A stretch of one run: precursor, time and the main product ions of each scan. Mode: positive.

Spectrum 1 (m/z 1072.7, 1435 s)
	294.3 -> 428
	332.0 -> 152
	463.2 -> 208
	481.3 -> 97
	594.3 -> 243
	595.3 -> 54
	608.4 -> 79
	685.5 -> 205
	686.5 -> 78
	707.4 -> 323
	708.4 -> 116
	721.4 -> 110
	730.5 -> 107
	756.5 -> 641
	757.5 -> 274
	786.7 -> 72
	828.5 -> 1000
	829.5 -> 478
	846.5 -> 329
	847.5 -> 202
	929.7 -> 55
	941.6 -> 60
	959.6 -> 787
	960.6 -> 424
	1000.7 -> 262
	1001.7 -> 170
	1044.7 -> 117
	1045.7 -> 61

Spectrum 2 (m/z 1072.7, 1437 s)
	287.8 -> 70
	294.3 -> 303
	294.3 -> 1000
	312.1 -> 69
	332.0 -> 404
	360.4 -> 82
	464.3 -> 80
	562.5 -> 76
	563.2 -> 123
	580.0 -> 74
	708.4 -> 144
	709.4 -> 66
	756.5 -> 141
	757.5 -> 287
	758.5 -> 176
	786.7 -> 194
	809.1 -> 104
	828.5 -> 121
	829.5 -> 487
	830.5 -> 344
	847.5 -> 77
	848.5 -> 156
	858.5 -> 181
	960.6 -> 326
	961.6 -> 390
	1000.8 -> 78
	1002.7 -> 157
	1017.9 -> 64

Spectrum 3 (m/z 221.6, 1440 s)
	73.6 -> 152
	83.0 -> 60
	87.4 -> 42
	87.4 -> 69
	87.4 -> 37
	89.7 -> 33
	89.9 -> 28
	114.2 -> 28
	121.3 -> 33
	128.1 -> 28
	147.7 -> 33
	183.4 -> 27
	183.9 -> 28
	191.8 -> 26
	196.6 -> 95
	196.6 -> 82
	196.7 -> 321
	196.7 -> 38
	196.7 -> 67
	196.7 -> 84
	196.8 -> 27
	202.0 -> 128
	202.1 -> 87
	202.1 -> 542
	202.1 -> 89
	202.1 -> 53
	202.2 -> 143
	221.6 -> 1000

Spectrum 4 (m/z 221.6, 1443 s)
	53.3 -> 27
	54.0 -> 27
	73.6 -> 156
	74.5 -> 28
	83.0 -> 71
	87.4 -> 59
	87.4 -> 32
	94.0 -> 23
	129.3 -> 27
	134.3 -> 27
	140.9 -> 27
	155.2 -> 23
	158.0 -> 29
	167.9 -> 24
	196.6 -> 114
	196.6 -> 63
	196.7 -> 332
	196.7 -> 58
	196.7 -> 67
	196.7 -> 105
	196.8 -> 29
	201.7 -> 32
	201.9 -> 24
	202.0 -> 141
	202.1 -> 547
	202.2 -> 138
	221.6 -> 41
	221.6 -> 1000

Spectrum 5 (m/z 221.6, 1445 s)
	73.6 -> 33
	73.6 -> 44
	73.6 -> 133
	73.6 -> 51
	77.9 -> 22
	78.1 -> 28
	83.0 -> 63
	84.1 -> 23
	85.5 -> 30
	87.4 -> 61
	139.9 -> 29
	178.0 -> 24
	183.9 -> 30
	196.6 -> 32
	196.6 -> 86
	196.6 -> 66
	196.7 -> 324
	196.7 -> 51
	196.7 -> 86
	196.8 -> 26
	201.9 -> 29
	202.0 -> 159
	202.0 -> 27
	202.1 -> 553
	202.2 -> 150
	221.6 -> 43
	221.6 -> 1000
	221.7 -> 33

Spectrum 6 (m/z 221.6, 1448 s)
	53.9 -> 25
	57.3 -> 26
	73.6 -> 138
	83.0 -> 64
	85.8 -> 26
	87.4 -> 45
	87.4 -> 69
	104.6 -> 24
	138.2 -> 24
	140.8 -> 29
	149.1 -> 29
	183.9 -> 45
	196.5 -> 30
	196.6 -> 108
	196.6 -> 91
	196.7 -> 333
	196.7 -> 25
	196.7 -> 56
	196.8 -> 112
	202.0 -> 40
	202.0 -> 148
	202.1 -> 102
	202.1 -> 557
	202.1 -> 102
	202.2 -> 156
	202.2 -> 29
	221.6 -> 34
	221.6 -> 1000

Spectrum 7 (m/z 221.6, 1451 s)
	63.2 -> 26
	73.6 -> 129
	74.3 -> 25
	83.0 -> 60
	85.4 -> 25
	87.4 -> 70
	124.9 -> 21
	131.2 -> 25
	183.9 -> 40
	196.6 -> 107
	196.7 -> 312
	196.7 -> 87
	202.0 -> 142
	202.1 -> 566
	217.5 -> 32
	219.0 -> 24
	221.6 -> 1000

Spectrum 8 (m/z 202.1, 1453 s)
	52.1 -> 44
	55.4 -> 294
	55.7 -> 41
	69.3 -> 43
	73.6 -> 223
	79.6 -> 44
	82.0 -> 43
	83.0 -> 87
	83.0 -> 41
	86.8 -> 42
	87.4 -> 125
	87.4 -> 57
	159.6 -> 44
	160.6 -> 42
	196.6 -> 64
	196.6 -> 173
	196.6 -> 126
	196.7 -> 585
	196.7 -> 132
	196.8 -> 153
	202.0 -> 53
	202.0 -> 242
	202.1 -> 135
	202.1 -> 1000
	202.1 -> 144
	202.1 -> 51
	202.2 -> 51
	202.2 -> 262

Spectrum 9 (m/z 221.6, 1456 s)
	70.1 -> 26
	73.6 -> 125
	83.0 -> 48
	87.4 -> 71
	109.1 -> 26
	114.1 -> 24
	115.7 -> 27
	146.1 -> 21
	153.0 -> 21
	190.9 -> 24
	196.6 -> 107
	196.7 -> 316
	196.8 -> 106
	202.0 -> 127
	202.1 -> 537
	202.2 -> 142
	203.2 -> 26
	211.9 -> 23
	221.6 -> 1000

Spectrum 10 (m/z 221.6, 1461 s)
	52.1 -> 24
	73.6 -> 120
	83.0 -> 61
	87.4 -> 78
	90.1 -> 33
	90.9 -> 21
	128.7 -> 26
	165.6 -> 25
	180.1 -> 24
	188.1 -> 24
	196.6 -> 108
	196.7 -> 326
	196.7 -> 112
	202.1 -> 558
	202.2 -> 142
	221.6 -> 1000

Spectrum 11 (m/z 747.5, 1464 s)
	196.6 -> 93
	196.6 -> 90
	196.6 -> 29
	196.7 -> 325
	196.7 -> 86
	196.8 -> 100
	202.0 -> 155
	202.1 -> 511
	202.2 -> 137
	216.4 -> 26
	221.6 -> 25
	221.6 -> 35
	221.6 -> 1000
	266.7 -> 36
	294.2 -> 82
	294.3 -> 492
	312.1 -> 46
	331.2 -> 30
	332.0 -> 182
	359.9 -> 31
	360.3 -> 35
	463.2 -> 112
	468.2 -> 26
	561.2 -> 38
	561.6 -> 28
	562.8 -> 34
	563.2 -> 52
	604.4 -> 32

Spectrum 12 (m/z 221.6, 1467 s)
	62.6 -> 25
	66.8 -> 26
	73.1 -> 24
	73.6 -> 167
	83.0 -> 68
	87.4 -> 35
	87.4 -> 73
	87.4 -> 33
	127.8 -> 33
	151.8 -> 25
	162.0 -> 25
	183.9 -> 33
	184.0 -> 29
	196.5 -> 27
	196.6 -> 112
	196.6 -> 86
	196.7 -> 312
	196.7 -> 80
	196.8 -> 98
	202.0 -> 158
	202.0 -> 28
	202.1 -> 35
	202.1 -> 578
	202.1 -> 30
	202.2 -> 24
	202.2 -> 152
	214.5 -> 27
	221.6 -> 1000

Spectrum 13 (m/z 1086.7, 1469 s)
	294.2 -> 69
	294.3 -> 1000
	294.3 -> 73
	312.1 -> 67
	332.0 -> 348
	360.3 -> 82
	360.5 -> 99
	363.9 -> 68
	463.3 -> 244
	481.3 -> 115
	561.2 -> 74
	562.8 -> 65
	563.2 -> 122
	594.3 -> 217
	699.5 -> 103
	707.4 -> 497
	744.5 -> 93
	770.5 -> 412
	786.7 -> 120
	809.1 -> 85
	842.5 -> 873
	843.5 -> 93
	858.4 -> 136
	860.5 -> 257
	973.6 -> 503
	1014.7 -> 251
	1058.7 -> 77
	1086.4 -> 117

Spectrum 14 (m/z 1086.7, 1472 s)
	294.3 -> 146
	294.3 -> 739
	294.3 -> 178
	332.0 -> 298
	365.3 -> 59
	391.3 -> 231
	463.2 -> 359
	481.3 -> 165
	550.9 -> 50
	563.2 -> 106
	594.3 -> 340
	699.5 -> 129
	707.4 -> 637
	744.5 -> 59
	770.5 -> 500
	786.7 -> 127
	809.0 -> 84
	842.5 -> 1000
	843.5 -> 90
	858.5 -> 107
	860.5 -> 320
	888.6 -> 53
	973.6 -> 681
	974.6 -> 50
	988.7 -> 61
	1014.7 -> 326
	1058.7 -> 108
	1086.5 -> 117

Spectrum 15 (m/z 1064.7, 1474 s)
	294.3 -> 78
	294.3 -> 76
	294.3 -> 922
	332.0 -> 332
	359.9 -> 53
	360.3 -> 62
	360.5 -> 84
	363.9 -> 100
	441.3 -> 133
	511.4 -> 61
	561.2 -> 73
	563.2 -> 105
	563.6 -> 69
	622.2 -> 52
	624.5 -> 101
	667.4 -> 180
	685.4 -> 1000
	705.5 -> 61
	723.5 -> 116
	755.7 -> 59
	786.7 -> 150
	809.1 -> 81
	858.4 -> 129
	915.6 -> 59
	933.6 -> 142
	951.6 -> 162
	1000.7 -> 85
	1001.7 -> 62

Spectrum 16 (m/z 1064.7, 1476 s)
	294.2 -> 201
	294.3 -> 1000
	294.3 -> 48
	294.4 -> 52
	332.0 -> 385
	360.5 -> 84
	441.3 -> 77
	465.7 -> 54
	482.8 -> 53
	497.1 -> 47
	554.4 -> 101
	560.8 -> 73
	561.2 -> 68
	561.6 -> 68
	562.4 -> 71
	562.8 -> 55
	563.2 -> 112
	667.4 -> 134
	685.4 -> 775
	786.7 -> 171
	836.6 -> 75
	858.3 -> 84
	933.6 -> 135
	951.6 -> 135
	1000.7 -> 86

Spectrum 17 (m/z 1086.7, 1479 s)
	294.3 -> 118
	294.3 -> 1000
	294.3 -> 89
	294.4 -> 105
	332.0 -> 383
	359.9 -> 81
	360.3 -> 84
	363.9 -> 83
	463.2 -> 82
	560.8 -> 76
	562.4 -> 70
	563.2 -> 103
	592.7 -> 71
	594.3 -> 92
	707.4 -> 252
	708.4 -> 147
	770.5 -> 70
	771.5 -> 103
	786.7 -> 207
	809.1 -> 68
	842.5 -> 269
	843.5 -> 278
	858.4 -> 144
	889.0 -> 69
	973.6 -> 113
	974.6 -> 166
	1015.7 -> 109
	1086.5 -> 139

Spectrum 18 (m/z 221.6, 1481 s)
	52.9 -> 24
	73.6 -> 141
	83.0 -> 63
	87.4 -> 60
	96.1 -> 20
	111.3 -> 25
	159.9 -> 25
	196.6 -> 102
	196.7 -> 326
	196.8 -> 95
	199.4 -> 26
	202.1 -> 592
	202.2 -> 123
	202.4 -> 30
	216.9 -> 27
	221.6 -> 1000

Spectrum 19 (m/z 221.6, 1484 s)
	70.9 -> 20
	73.6 -> 142
	73.9 -> 20
	83.0 -> 63
	87.4 -> 42
	87.4 -> 60
	87.4 -> 33
	99.5 -> 23
	140.8 -> 30
	147.4 -> 23
	156.1 -> 25
	180.1 -> 24
	183.5 -> 34
	183.9 -> 34
	186.7 -> 27
	196.0 -> 21
	196.6 -> 92
	196.6 -> 67
	196.7 -> 320
	196.7 -> 30
	196.7 -> 73
	196.8 -> 106
	196.8 -> 29
	202.0 -> 98
	202.1 -> 583
	202.2 -> 110
	221.6 -> 1000

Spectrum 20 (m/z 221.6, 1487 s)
	52.1 -> 20
	58.0 -> 22
	73.6 -> 177
	73.6 -> 25
	81.7 -> 26
	83.0 -> 53
	84.1 -> 27
	87.4 -> 32
	87.4 -> 28
	87.4 -> 67
	87.4 -> 32
	89.9 -> 25
	107.2 -> 28
	119.3 -> 29
	154.2 -> 30
	196.6 -> 100
	196.6 -> 97
	196.7 -> 343
	196.7 -> 53
	196.8 -> 101
	200.9 -> 23
	202.0 -> 149
	202.0 -> 32
	202.1 -> 71
	202.1 -> 565
	202.1 -> 62
	202.2 -> 144
	221.6 -> 1000

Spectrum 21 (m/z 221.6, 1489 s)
	55.0 -> 29
	68.8 -> 25
	71.3 -> 27
	73.6 -> 182
	83.0 -> 50
	87.4 -> 68
	87.4 -> 33
	89.5 -> 25
	95.1 -> 27
	95.5 -> 26
	96.9 -> 25
	100.5 -> 25
	183.9 -> 32
	193.7 -> 26
	196.5 -> 37
	196.6 -> 82
	196.6 -> 73
	196.7 -> 326
	196.7 -> 68
	196.8 -> 105
	196.8 -> 30
	196.8 -> 25
	202.0 -> 138
	202.1 -> 40
	202.1 -> 559
	202.1 -> 47
	202.2 -> 114
	221.6 -> 1000

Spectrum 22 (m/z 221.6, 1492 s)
	66.3 -> 29
	73.6 -> 117
	76.1 -> 22
	83.0 -> 62
	87.4 -> 40
	87.4 -> 79
	90.1 -> 26
	109.9 -> 25
	119.6 -> 28
	182.1 -> 27
	182.9 -> 28
	183.2 -> 25
	183.9 -> 28
	196.6 -> 114
	196.7 -> 331
	196.8 -> 104
	202.1 -> 579
	221.6 -> 1000

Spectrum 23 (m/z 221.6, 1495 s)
	57.3 -> 26
	59.3 -> 25
	64.0 -> 28
	73.6 -> 176
	83.0 -> 53
	87.4 -> 70
	91.0 -> 26
	114.1 -> 21
	123.5 -> 27
	138.0 -> 28
	145.0 -> 22
	183.9 -> 23
	196.6 -> 100
	196.7 -> 333
	196.8 -> 93
	196.8 -> 35
	202.1 -> 553
	221.6 -> 1000

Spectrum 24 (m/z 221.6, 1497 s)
	58.9 -> 22
	73.6 -> 159
	74.3 -> 27
	83.0 -> 63
	87.4 -> 41
	87.4 -> 67
	87.4 -> 40
	94.0 -> 29
	133.9 -> 23
	138.0 -> 27
	140.8 -> 36
	150.0 -> 23
	183.6 -> 30
	183.9 -> 38
	196.6 -> 33
	196.6 -> 110
	196.6 -> 85
	196.7 -> 348
	196.7 -> 63
	196.8 -> 100
	202.0 -> 135
	202.1 -> 558
	202.1 -> 27
	202.2 -> 34
	202.2 -> 118
	221.6 -> 39
	221.6 -> 1000
	221.6 -> 53

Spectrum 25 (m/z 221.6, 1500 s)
	73.6 -> 128
	73.6 -> 31
	83.0 -> 52
	87.4 -> 61
	98.1 -> 23
	101.9 -> 25
	122.7 -> 26
	132.2 -> 27
	149.6 -> 24
	158.7 -> 24
	161.0 -> 24
	182.1 -> 23
	183.9 -> 27
	196.6 -> 102
	196.6 -> 76
	196.6 -> 29
	196.7 -> 316
	196.7 -> 33
	196.7 -> 57
	196.8 -> 96
	202.0 -> 140
	202.1 -> 31
	202.1 -> 32
	202.1 -> 579
	202.1 -> 29
	202.1 -> 28
	202.2 -> 136
	221.6 -> 1000

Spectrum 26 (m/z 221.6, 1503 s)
	53.6 -> 25
	73.6 -> 96
	76.5 -> 26
	76.9 -> 22
	79.0 -> 28
	83.0 -> 60
	87.4 -> 75
	137.1 -> 24
	165.2 -> 25
	167.0 -> 30
	183.1 -> 30
	196.1 -> 27
	196.6 -> 100
	196.7 -> 327
	196.8 -> 102
	202.0 -> 139
	202.1 -> 583
	202.2 -> 129
	221.3 -> 26
	221.6 -> 1000

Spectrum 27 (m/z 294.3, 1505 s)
	73.6 -> 143
	82.1 -> 25
	83.0 -> 61
	87.4 -> 74
	90.1 -> 25
	94.4 -> 27
	99.9 -> 33
	103.8 -> 26
	106.1 -> 21
	156.2 -> 28
	158.4 -> 30
	196.6 -> 101
	196.7 -> 323
	196.8 -> 98
	198.2 -> 26
	202.0 -> 144
	202.1 -> 572
	220.0 -> 24
	221.6 -> 1000
	249.8 -> 28
	250.3 -> 37
	294.2 -> 63
	294.3 -> 473

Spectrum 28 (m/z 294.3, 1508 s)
	73.6 -> 139
	79.5 -> 26
	83.0 -> 51
	87.4 -> 26
	87.4 -> 59
	87.4 -> 32
	122.1 -> 25
	129.9 -> 25
	144.9 -> 29
	196.6 -> 106
	196.6 -> 93
	196.7 -> 320
	196.7 -> 70
	196.8 -> 102
	202.0 -> 121
	202.1 -> 66
	202.1 -> 544
	202.1 -> 41
	202.1 -> 48
	202.2 -> 127
	221.6 -> 1000
	221.6 -> 61
	221.7 -> 29
	221.7 -> 26
	244.9 -> 25
	286.1 -> 25
	294.2 -> 42
	294.3 -> 463

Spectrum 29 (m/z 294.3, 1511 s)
	71.4 -> 24
	73.6 -> 33
	73.6 -> 150
	83.0 -> 62
	87.4 -> 69
	87.4 -> 29
	90.0 -> 24
	99.1 -> 25
	99.2 -> 24
	126.1 -> 26
	178.7 -> 27
	183.9 -> 25
	196.6 -> 114
	196.6 -> 81
	196.7 -> 328
	196.7 -> 38
	196.7 -> 50
	196.8 -> 102
	202.0 -> 116
	202.0 -> 30
	202.1 -> 96
	202.1 -> 560
	202.2 -> 113
	206.8 -> 24
	221.5 -> 28
	221.6 -> 33
	221.6 -> 1000
	294.3 -> 463

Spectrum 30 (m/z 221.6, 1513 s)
	53.1 -> 29
	73.6 -> 140
	83.0 -> 57
	84.0 -> 23
	87.4 -> 56
	93.0 -> 24
	111.9 -> 24
	157.5 -> 29
	168.1 -> 26
	183.9 -> 31
	196.6 -> 114
	196.7 -> 328
	196.8 -> 99
	202.1 -> 585
	202.2 -> 118
	221.6 -> 1000

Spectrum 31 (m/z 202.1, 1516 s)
	55.4 -> 296
	67.6 -> 47
	73.6 -> 110
	73.6 -> 250
	73.6 -> 55
	77.0 -> 45
	83.0 -> 105
	87.4 -> 66
	87.4 -> 142
	87.4 -> 85
	108.1 -> 46
	110.1 -> 48
	130.4 -> 53
	137.8 -> 47
	141.9 -> 51
	147.5 -> 51
	158.1 -> 45
	183.9 -> 84
	196.6 -> 175
	196.6 -> 150
	196.7 -> 583
	196.7 -> 123
	196.8 -> 150
	196.8 -> 56
	202.0 -> 217
	202.1 -> 1000
	202.1 -> 54
	202.2 -> 232

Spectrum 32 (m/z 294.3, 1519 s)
	73.6 -> 149
	77.6 -> 25
	83.0 -> 48
	87.4 -> 63
	93.9 -> 26
	101.2 -> 23
	108.9 -> 26
	146.9 -> 23
	183.5 -> 27
	183.8 -> 30
	196.6 -> 98
	196.7 -> 313
	196.8 -> 118
	202.1 -> 586
	202.2 -> 127
	221.6 -> 1000
	267.2 -> 24
	294.3 -> 485

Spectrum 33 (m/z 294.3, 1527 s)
	73.6 -> 144
	83.0 -> 68
	87.4 -> 35
	87.4 -> 88
	93.2 -> 27
	116.1 -> 27
	159.5 -> 30
	196.6 -> 31
	196.6 -> 100
	196.6 -> 74
	196.7 -> 327
	196.7 -> 54
	196.7 -> 86
	196.8 -> 93
	196.8 -> 28
	198.2 -> 29
	202.0 -> 141
	202.0 -> 48
	202.1 -> 568
	202.1 -> 45
	202.2 -> 141
	204.3 -> 26
	221.6 -> 1000
	221.6 -> 58
	244.2 -> 28
	274.1 -> 27
	294.3 -> 461
	294.3 -> 53

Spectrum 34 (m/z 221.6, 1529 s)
	53.1 -> 30
	73.6 -> 168
	77.0 -> 23
	82.0 -> 29
	83.0 -> 61
	87.4 -> 69
	90.1 -> 39
	118.1 -> 22
	138.8 -> 23
	157.8 -> 31
	163.9 -> 22
	190.2 -> 24
	196.6 -> 83
	196.7 -> 334
	196.8 -> 75
	202.0 -> 141
	202.1 -> 571
	212.8 -> 24
	216.0 -> 27
	221.6 -> 1000

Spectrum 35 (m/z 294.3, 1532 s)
	73.4 -> 25
	74.5 -> 25
	83.0 -> 46
	87.4 -> 36
	87.4 -> 58
	87.4 -> 34
	87.4 -> 43
	101.0 -> 22
	104.3 -> 25
	121.0 -> 23
	154.7 -> 25
	183.9 -> 29
	185.1 -> 23
	196.6 -> 99
	196.6 -> 99
	196.7 -> 321
	196.7 -> 68
	196.8 -> 101
	202.0 -> 157
	202.1 -> 568
	202.1 -> 30
	202.2 -> 137
	219.5 -> 24
	221.6 -> 1000
	226.5 -> 23
	253.1 -> 30
	294.3 -> 431
	294.3 -> 163

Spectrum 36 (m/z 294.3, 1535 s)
	73.6 -> 119
	75.9 -> 23
	83.0 -> 62
	87.4 -> 65
	89.1 -> 26
	95.0 -> 23
	128.3 -> 26
	149.1 -> 22
	183.8 -> 29
	196.6 -> 101
	196.7 -> 338
	196.8 -> 96
	201.7 -> 29
	202.1 -> 565
	202.2 -> 151
	221.6 -> 1000
	246.5 -> 28
	279.5 -> 29
	294.2 -> 416

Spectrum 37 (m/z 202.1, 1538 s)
	52.0 -> 41
	55.4 -> 290
	65.2 -> 48
	73.6 -> 99
	73.6 -> 292
	83.0 -> 113
	87.4 -> 63
	87.4 -> 109
	87.4 -> 71
	90.1 -> 53
	100.2 -> 53
	113.1 -> 47
	119.4 -> 48
	129.3 -> 44
	132.2 -> 46
	138.0 -> 49
	140.8 -> 46
	147.1 -> 41
	177.9 -> 46
	196.6 -> 162
	196.6 -> 152
	196.7 -> 549
	196.7 -> 73
	196.8 -> 173
	202.0 -> 236
	202.1 -> 1000
	202.2 -> 52
	202.2 -> 218

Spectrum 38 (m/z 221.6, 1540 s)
	62.5 -> 26
	72.6 -> 26
	73.6 -> 33
	73.6 -> 144
	83.0 -> 69
	87.4 -> 33
	87.4 -> 65
	87.4 -> 25
	133.0 -> 27
	140.6 -> 24
	143.1 -> 24
	149.4 -> 26
	196.5 -> 42
	196.6 -> 84
	196.6 -> 105
	196.7 -> 317
	196.7 -> 74
	196.8 -> 93
	198.1 -> 28
	202.0 -> 153
	202.1 -> 35
	202.1 -> 552
	202.1 -> 54
	202.2 -> 179
	204.1 -> 26
	209.1 -> 24
	221.6 -> 1000

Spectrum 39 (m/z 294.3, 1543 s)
	73.6 -> 44
	73.6 -> 131
	83.0 -> 47
	87.4 -> 61
	87.4 -> 41
	105.5 -> 28
	114.0 -> 25
	137.5 -> 25
	167.1 -> 23
	176.0 -> 29
	183.7 -> 24
	183.9 -> 32
	196.6 -> 116
	196.6 -> 63
	196.7 -> 324
	196.7 -> 48
	196.7 -> 114
	196.8 -> 35
	201.7 -> 36
	202.0 -> 121
	202.1 -> 568
	202.2 -> 125
	202.8 -> 25
	221.4 -> 30
	221.6 -> 1000
	294.3 -> 98
	294.3 -> 458

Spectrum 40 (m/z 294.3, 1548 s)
	73.6 -> 35
	77.0 -> 23
	83.0 -> 58
	87.4 -> 70
	87.9 -> 22
	156.3 -> 32
	196.6 -> 109
	196.7 -> 323
	196.8 -> 98
	202.0 -> 143
	202.1 -> 572
	221.6 -> 1000
	233.1 -> 21
	241.9 -> 22
	269.5 -> 27
	271.4 -> 27
	294.3 -> 438

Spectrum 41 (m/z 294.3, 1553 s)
	73.6 -> 168
	83.0 -> 56
	87.4 -> 62
	92.7 -> 27
	107.9 -> 23
	121.3 -> 31
	136.1 -> 21
	196.6 -> 109
	196.7 -> 299
	196.7 -> 82
	202.0 -> 152
	202.1 -> 547
	202.2 -> 159
	221.6 -> 1000
	225.2 -> 24
	250.3 -> 32
	273.8 -> 25
	294.3 -> 485

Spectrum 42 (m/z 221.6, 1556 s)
	51.0 -> 21
	63.7 -> 26
	73.6 -> 136
	83.0 -> 60
	87.4 -> 76
	94.0 -> 28
	127.9 -> 29
	134.8 -> 23
	143.1 -> 24
	156.0 -> 24
	183.8 -> 30
	195.0 -> 30
	196.6 -> 112
	196.7 -> 343
	196.8 -> 109
	202.0 -> 151
	202.1 -> 548
	202.2 -> 124
	221.6 -> 1000

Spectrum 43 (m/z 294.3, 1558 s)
	73.6 -> 140
	83.0 -> 47
	87.4 -> 76
	90.1 -> 32
	140.8 -> 27
	143.0 -> 28
	149.9 -> 22
	156.9 -> 25
	183.2 -> 26
	183.9 -> 36
	196.6 -> 100
	196.7 -> 345
	196.7 -> 108
	202.0 -> 115
	202.1 -> 589
	202.2 -> 118
	221.6 -> 1000
	274.9 -> 23
	294.3 -> 475

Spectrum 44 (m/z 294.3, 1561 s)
	73.6 -> 154
	83.0 -> 54
	87.4 -> 71
	111.0 -> 27
	148.1 -> 22
	165.1 -> 25
	173.1 -> 24
	183.9 -> 29
	196.6 -> 108
	196.7 -> 324
	196.8 -> 104
	202.0 -> 156
	202.1 -> 561
	202.2 -> 138
	221.6 -> 1000
	257.3 -> 20
	294.3 -> 461

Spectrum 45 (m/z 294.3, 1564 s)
	83.0 -> 65
	87.4 -> 67
	93.2 -> 25
	95.5 -> 28
	95.8 -> 23
	101.5 -> 25
	105.3 -> 23
	121.3 -> 25
	129.4 -> 24
	148.0 -> 23
	183.8 -> 36
	183.9 -> 25
	196.6 -> 96
	196.6 -> 94
	196.7 -> 337
	196.7 -> 34
	196.7 -> 64
	196.8 -> 102
	196.8 -> 35
	202.0 -> 130
	202.1 -> 35
	202.1 -> 567
	202.1 -> 38
	202.2 -> 133
	221.6 -> 1000
	221.6 -> 41
	294.3 -> 144
	294.3 -> 439

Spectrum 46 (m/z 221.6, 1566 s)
	51.0 -> 22
	57.1 -> 26
	73.6 -> 110
	75.0 -> 24
	83.0 -> 41
	87.4 -> 69
	101.3 -> 26
	124.0 -> 25
	173.0 -> 24
	183.9 -> 32
	196.6 -> 104
	196.7 -> 334
	196.7 -> 78
	202.1 -> 574
	202.2 -> 120
	221.6 -> 1000

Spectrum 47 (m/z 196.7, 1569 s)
	53.3 -> 93
	55.4 -> 506
	69.9 -> 74
	70.1 -> 78
	73.6 -> 170
	73.6 -> 409
	82.5 -> 68
	83.0 -> 140
	87.4 -> 75
	87.4 -> 206
	90.1 -> 94
	95.8 -> 78
	98.4 -> 67
	102.7 -> 73
	146.5 -> 81
	182.8 -> 68
	183.2 -> 72
	183.8 -> 86
	183.9 -> 97
	196.6 -> 349
	196.6 -> 200
	196.7 -> 1000
	196.7 -> 162
	196.8 -> 304
	196.8 -> 109

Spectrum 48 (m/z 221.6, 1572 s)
	59.7 -> 27
	66.0 -> 25
	73.6 -> 48
	73.6 -> 67
	73.6 -> 115
	79.5 -> 26
	79.8 -> 27
	83.0 -> 59
	87.4 -> 35
	87.4 -> 65
	87.4 -> 33
	90.0 -> 25
	90.1 -> 30
	144.9 -> 26
	190.9 -> 26
	196.6 -> 90
	196.6 -> 69
	196.7 -> 329
	196.7 -> 45
	196.7 -> 59
	196.7 -> 106
	202.0 -> 130
	202.1 -> 73
	202.1 -> 571
	202.1 -> 63
	202.1 -> 49
	202.2 -> 119
	221.6 -> 1000

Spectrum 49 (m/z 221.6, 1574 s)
	53.1 -> 24
	64.3 -> 26
	73.6 -> 168
	79.1 -> 22
	81.7 -> 29
	83.0 -> 56
	87.4 -> 38
	87.4 -> 27
	87.4 -> 74
	88.7 -> 28
	89.5 -> 26
	101.1 -> 24
	140.9 -> 30
	183.7 -> 28
	196.6 -> 92
	196.6 -> 62
	196.6 -> 44
	196.7 -> 344
	196.7 -> 45
	196.8 -> 96
	196.8 -> 42
	202.0 -> 152
	202.1 -> 560
	202.1 -> 43
	202.2 -> 141
	211.0 -> 24
	221.6 -> 1000

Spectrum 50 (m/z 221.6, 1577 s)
	60.3 -> 35
	70.7 -> 28
	71.2 -> 25
	73.6 -> 26
	73.6 -> 158
	73.6 -> 23
	83.0 -> 66
	87.4 -> 63
	96.3 -> 28
	97.1 -> 27
	114.9 -> 27
	121.3 -> 26
	155.9 -> 27
	196.6 -> 106
	196.6 -> 63
	196.7 -> 321
	196.7 -> 25
	196.7 -> 40
	196.8 -> 96
	202.0 -> 34
	202.0 -> 107
	202.0 -> 29
	202.1 -> 50
	202.1 -> 564
	202.1 -> 57
	202.1 -> 39
	202.2 -> 124
	221.6 -> 1000

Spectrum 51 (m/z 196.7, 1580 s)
	55.4 -> 574
	68.1 -> 66
	68.8 -> 83
	73.6 -> 161
	73.6 -> 481
	82.4 -> 79
	83.0 -> 162
	87.4 -> 171
	87.4 -> 113
	107.3 -> 82
	110.0 -> 81
	155.5 -> 89
	176.5 -> 91
	183.8 -> 114
	184.0 -> 91
	190.9 -> 78
	196.6 -> 315
	196.6 -> 253
	196.7 -> 1000
	196.7 -> 165
	196.7 -> 198
	196.8 -> 322

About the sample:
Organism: Actinomycetes
Dataset: T ISH SEVEN STRAIN MODELLING
